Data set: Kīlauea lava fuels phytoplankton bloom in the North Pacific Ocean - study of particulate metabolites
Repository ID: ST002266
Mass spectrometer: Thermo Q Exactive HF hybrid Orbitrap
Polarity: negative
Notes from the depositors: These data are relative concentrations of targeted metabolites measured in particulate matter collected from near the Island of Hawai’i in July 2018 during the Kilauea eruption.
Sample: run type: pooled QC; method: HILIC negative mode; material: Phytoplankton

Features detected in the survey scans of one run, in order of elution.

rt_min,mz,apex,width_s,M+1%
20.11,61.0360,1.2e5,11,-
20.11,189.0776,8.1e4,6,-
20.17,114.9352,3.6e5,22,-
20.17,130.0401,1.1e5,20,-
20.17,133.0509,9.2e4,7,-
20.17,85.0283,5.6e4,9,-
20.23,133.0173,7.2e4,16,-
20.23,129.0548,6.5e4,8,-
20.24,134.9597,8.2e4,12,-
20.24,270.0660,6.7e4,6,-
20.24,139.9372,5.4e4,7,-
20.26,250.9224,8.9e4,15,-
20.26,138.9136,4.6e4,6,-
20.27,60.9728,1.6e5,10,-
20.27,61.0105,1.5e5,24,-
20.29,114.9351,3.5e5,4,-
20.29,214.0805,2.4e5,24,-
20.32,145.0511,2.6e5,11,-
20.32,135.9817,9.0e4,11,-
20.32,212.8344,6.5e4,10,-
20.34,218.9696,7.4e4,16,-
20.35,125.8991,2.8e5,52,-
20.37,155.9995,1.4e5,19,-
20.37,111.0189,1.0e5,9,-
20.38,92.0243,2.2e5,8,-
20.38,120.0557,1.5e5,11,-
20.38,107.9331,9.5e4,44,-
20.38,227.7236,9.0e4,6,-
20.38,363.3717,6.3e4,11,-
20.40,140.9646,1.1e5,126,-
20.41,61.0097,1.6e5,19,-
20.41,94.9559,7.9e4,10,-
20.41,270.0661,7.6e4,18,-
20.43,171.1384,1.0e5,110,-
20.44,99.9246,8.4e4,18,-
20.47,60.9474,1.9e5,17,-
20.47,61.0359,1.7e5,18,-
20.49,60.9672,1.5e5,11,-
20.51,61.0103,1.4e5,35,-
20.51,60.9736,1.2e5,17,-
20.54,93.0334,2.2e5,15,-
20.54,326.8759,7.4e4,8,-
20.55,60.9565,2.3e5,50,-
20.57,215.0740,3.2e5,390,-
20.58,139.9370,5.9e4,7,-
20.60,65.0132,1.3e5,24,-
20.61,190.9182,1.3e5,215,-
20.61,311.8978,7.1e4,6,-
20.63,60.9790,9.6e4,7,-
20.63,263.9118,8.1e4,6,-
20.63,87.0076,7.5e4,13,-
20.64,271.9008,6.7e4,29,-
20.66,348.8698,2.3e5,37,-
20.66,112.9845,1.1e5,42,-
20.66,120.0557,1.1e5,16,-
20.66,560.8759,7.2e4,6,-
20.69,105.9348,2.0e5,59,-
20.69,237.1243,1.1e5,8,-
20.69,156.9424,8.0e4,16,-
20.69,234.9473,7.6e4,6,-
20.69,76.9968,5.7e4,6,-
20.71,95.0240,8.5e4,9,-
20.71,129.0547,7.2e4,18,-
20.71,161.9793,5.3e4,9,-
20.72,130.0401,7.9e4,12,-
20.74,136.0506,1.1e5,7,-
20.74,256.2364,7.3e4,6,-
20.75,89.0232,6.7e4,5,-
20.78,214.0802,2.4e5,53,-
20.80,114.9351,3.3e5,6,-
20.80,138.0187,9.3e4,17,-
20.80,214.8324,9.0e4,26,-
20.85,212.8344,9.0e4,20,-
20.85,162.9760,8.7e4,56,-
20.85,199.1697,7.1e4,13,-
20.86,60.9474,1.8e5,23,-
20.86,92.0242,1.6e5,25,-
20.86,82.0286,1.2e5,24,-
20.86,123.0553,9.5e4,12,-
20.88,114.9352,3.3e5,23,-
20.88,118.0400,3.3e5,8,-
20.88,145.0511,3.3e5,6,-
20.88,105.0447,2.8e5,6,-
20.88,133.0510,2.5e5,6,-
20.88,134.0350,2.4e5,6,-
20.88,148.0508,2.1e5,11,-
20.89,96.9686,2.0e5,53,-
20.89,228.0700,1.0e5,93,-
20.89,283.6296,7.8e4,133,-
20.92,60.8694,3.6e5,10,-
20.92,143.9146,6.3e4,13,-
20.94,91.0209,1.9e5,50,-
20.94,133.0174,6.8e4,6,-
20.94,211.2817,6.2e4,12,-
20.95,171.1383,1.0e5,50,-
20.95,99.9246,9.3e4,26,-
20.95,134.9596,7.0e4,9,-
20.95,161.9793,6.9e4,9,-
20.97,60.8694,3.5e5,8,-
20.97,176.9561,2.2e5,63,-
20.97,61.0358,1.5e5,17,-
20.97,60.9734,9.6e4,8,-
20.98,104.9852,1.6e5,37,-
20.98,138.9134,9.4e4,12,-
20.98,212.8725,8.0e4,9,-
21.00,237.1245,8.5e4,12,-
21.03,95.9790,1.0e5,31,-
21.03,156.9424,7.5e4,18,-
21.03,89.0232,6.6e4,6,-
21.05,227.7216,1.3e5,20,-
21.05,155.9995,1.1e5,12,-
21.05,138.0187,1.0e5,25,-
21.05,107.9331,8.8e4,25,-
21.05,258.9111,7.6e4,8,-
21.05,184.9374,7.0e4,6,-
21.08,112.9845,7.7e4,6,-
21.08,218.9696,7.4e4,24,-
21.08,313.3977,6.4e4,12,-
21.08,165.0185,6.2e4,6,-
21.09,129.0547,9.5e4,16,-
21.11,107.0240,8.5e4,12,-
21.11,326.8757,7.9e4,8,-
21.12,61.0270,2.2e5,53,-
21.12,60.9571,1.4e5,22,-
21.14,61.0169,2.9e5,8,-
21.14,60.9666,1.7e5,11,-
21.14,61.0051,7.9e4,6,-
21.15,60.9796,1.2e5,7,-
21.15,175.0619,7.7e4,7,-
21.15,133.0173,7.1e4,12,-
21.18,60.8694,3.4e5,7,-
21.18,214.0814,2.3e5,5,-
21.18,162.9760,9.4e4,26,-
21.20,222.9298,1.6e5,44,-
21.20,99.9246,7.5e4,22,-
21.20,134.9596,7.3e4,16,-
21.23,125.8990,2.3e5,12,-
21.23,89.0232,9.0e4,9,-
21.23,123.0553,7.6e4,19,-
21.28,61.0103,1.3e5,17,-
21.29,160.9785,2.3e5,191,-
21.29,164.9387,1.3e5,19,-
21.29,227.7161,1.2e5,8,-
21.29,112.9845,8.5e4,17,-
21.29,135.9816,6.0e4,9,-
21.31,191.9752,2.0e5,45,-
21.31,157.0511,1.1e5,12,-
21.31,107.0433,6.7e4,6,-
21.32,130.9826,1.7e5,17,-
21.32,117.9276,1.7e5,12,-
21.34,98.0236,1.5e5,12,-
21.34,270.0660,8.3e4,6,-
21.35,237.1246,8.3e4,20,-
21.37,61.1147,3.4e5,30,-
21.37,60.8694,3.2e5,12,-
21.37,60.9474,1.4e5,25,-
21.38,81.0446,9.7e4,11,-
21.38,107.0240,8.2e4,13,-
21.38,249.9705,7.2e4,9,-
21.40,60.9734,1.3e5,32,-
21.41,283.6373,9.2e4,378,-
21.41,61.0049,8.8e4,7,-
21.43,118.9652,2.8e5,74,-
21.43,61.0359,1.1e5,18,-
21.45,174.9404,1.1e5,17,-
21.45,155.9996,9.9e4,10,-
21.46,125.8991,2.4e5,9,-
21.46,111.9364,1.9e5,8,-
21.46,136.9475,1.4e5,9,-
21.46,200.9114,9.2e4,12,-
21.46,135.9816,9.1e4,8,-
21.46,234.9472,7.2e4,7,-
21.46,214.8323,5.5e4,7,-
21.48,139.9372,2.1e5,9,-
21.48,117.0397,9.4e4,13,-
21.49,61.0271,1.8e5,13,-
21.49,95.9790,1.1e5,12,-
21.51,109.9409,3.0e5,14,-
21.51,224.8775,1.5e5,15,-
